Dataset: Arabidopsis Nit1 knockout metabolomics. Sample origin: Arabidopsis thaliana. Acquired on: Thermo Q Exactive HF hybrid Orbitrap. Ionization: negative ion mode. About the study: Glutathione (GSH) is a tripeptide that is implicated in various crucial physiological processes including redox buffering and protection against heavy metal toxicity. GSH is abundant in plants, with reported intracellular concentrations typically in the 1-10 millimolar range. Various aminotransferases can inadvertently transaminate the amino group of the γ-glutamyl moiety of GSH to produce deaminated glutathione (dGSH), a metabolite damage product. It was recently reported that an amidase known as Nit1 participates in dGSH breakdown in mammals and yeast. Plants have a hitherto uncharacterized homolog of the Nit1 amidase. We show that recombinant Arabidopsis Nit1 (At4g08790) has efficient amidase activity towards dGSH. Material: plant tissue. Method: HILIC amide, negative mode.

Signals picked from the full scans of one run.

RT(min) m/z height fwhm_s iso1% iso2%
6.75 287.0442 2.3e5 2 9 -
6.76 248.0330 9.8e5 3 11 6
6.78 378.2036 5.1e5 2 28 -
6.78 739.2109 3.9e5 2 38 13
6.78 128.9306 4.9e5 3 - -
6.79 128.9513 4.5e5 7 - -
6.83 632.7287 1.3e6 6 8 50
6.83 128.9861 8.8e5 6 - -
6.83 297.8858 8.5e5 6 - -
6.83 128.9628 8.5e5 6 - -
6.83 716.6908 5.9e5 6 - -
6.83 381.8473 5.8e5 6 - -
6.83 718.6891 4.3e5 5 15 27
6.83 384.8395 3.1e5 5 - -
6.83 800.6524 3.0e5 7 - -
6.83 802.6509 2.3e5 6 - -
6.83 552.7636 2.2e5 6 - -
6.84 128.5562 2.4e5 3 - -
6.84 129.3617 2.3e5 2 - -
6.86 468.8011 2.1e5 5 - -
6.86 74.2202 2.1e5 6 - -
6.89 562.0501 2.0e5 2 11 16
6.90 478.0885 6.6e5 3 20 14
6.90 130.0862 3.8e5 3 7 -
6.90 151.0602 2.7e5 2 - -
6.90 100.9324 1.8e5 2 - -
6.91 99.0075 1.8e5 2 - -
6.94 160.0606 3.7e5 3 7 -
6.94 204.0298 3.8e5 3 12 -
6.94 505.1359 2.9e5 3 23 5
6.94 129.9618 1.8e5 8 - -
6.96 61.9870 2.6e6 2 - -
6.97 220.0468 8.7e5 3 9 8
6.98 130.9566 4.8e5 4 - -
7.00 133.0495 7.5e5 5 - -
7.01 89.0231 3.7e5 1 - -
7.01 313.8728 2.3e5 14 - -
7.01 397.8340 2.0e5 14 4 28
7.02 219.0143 1.2e6 6 8 2
7.02 145.9487 1.1e6 7 2 8
7.02 112.9868 4.3e5 15 4 4
7.02 119.0338 2.4e5 2 - -
7.02 193.0348 1.9e5 14 - -
7.02 142.9976 2.5e6 16 6 -
7.02 133.0495 8.6e5 2 - -
7.02 181.0711 2.3e5 3 5 -
7.04 277.1195 2.2e5 3 18 -
7.05 145.9487 1.0e6 6 - -
7.05 130.9566 2.8e5 2 - -
7.06 119.0338 8.6e5 6 5 -
7.06 101.0232 5.0e5 13 - -
7.06 266.0884 1.2e6 6 10 2
7.06 130.0862 8.2e5 3 6 -
7.06 220.0824 6.6e5 6 9 -
7.06 351.1776 3.5e5 2 15 -
7.08 166.0362 2.9e5 3 6 -
7.09 130.9566 2.3e5 7 - -
7.11 299.0775 2.0e5 3 14 -
7.12 345.0829 2.1e5 3 16 -
7.12 133.0495 1.5e6 6 - -
7.12 99.0076 7.1e5 13 5 -
7.12 129.0182 6.9e5 21 - -
7.12 89.0232 5.0e5 10 - -
7.12 111.0076 2.5e5 13 7 -
7.12 71.0125 2.4e5 11 - -
7.14 162.9390 1.9e6 6 - -
7.14 330.1197 4.5e5 4 15 -
7.15 133.0495 1.4e6 3 - -
7.15 189.0399 5.1e5 3 8 -
7.15 358.0995 3.1e5 4 - -
7.15 256.0594 2.6e5 16 - -
7.15 341.1091 2.5e5 3 14 -
7.15 280.9085 2.1e5 17 - -
7.17 138.0186 1.3e6 2 7 -
7.17 222.9970 5.4e5 3 6 -
7.17 238.9711 3.5e5 3 6 7
7.17 340.1264 2.7e5 3 14 -
7.17 94.0286 2.7e5 3 - -
7.17 324.0728 2.5e5 4 - -
7.17 221.9808 2.1e5 3 - -
7.17 312.0364 1.9e5 2 12 -
7.17 206.0067 1.9e5 3 - -
7.18 162.9390 1.5e6 8 - -
7.19 321.0652 6.4e5 2 12 5
7.19 269.0881 3.8e5 3 10 -
7.20 133.0495 1.6e6 2 6 -
7.20 283.0785 1.1e6 19 9 2
7.20 100.9324 6.8e5 5 - -
7.20 89.0232 4.6e5 2 - -
7.20 158.0450 2.3e5 32 - -
7.21 208.9855 6.7e5 13 6 31
7.22 100.9324 8.4e5 3 - -
7.22 329.0880 2.5e5 3 15 -
7.23 464.0727 5.2e5 2 15 9
7.24 115.9196 2.5e5 10 - -
7.24 75.0075 3.0e5 21 - -
7.26 116.9274 2.3e5 7 - -
7.28 111.0188 6.0e5 2 5 -
7.28 71.0125 4.9e5 3 - -
7.29 155.0089 9.3e5 3 5 -
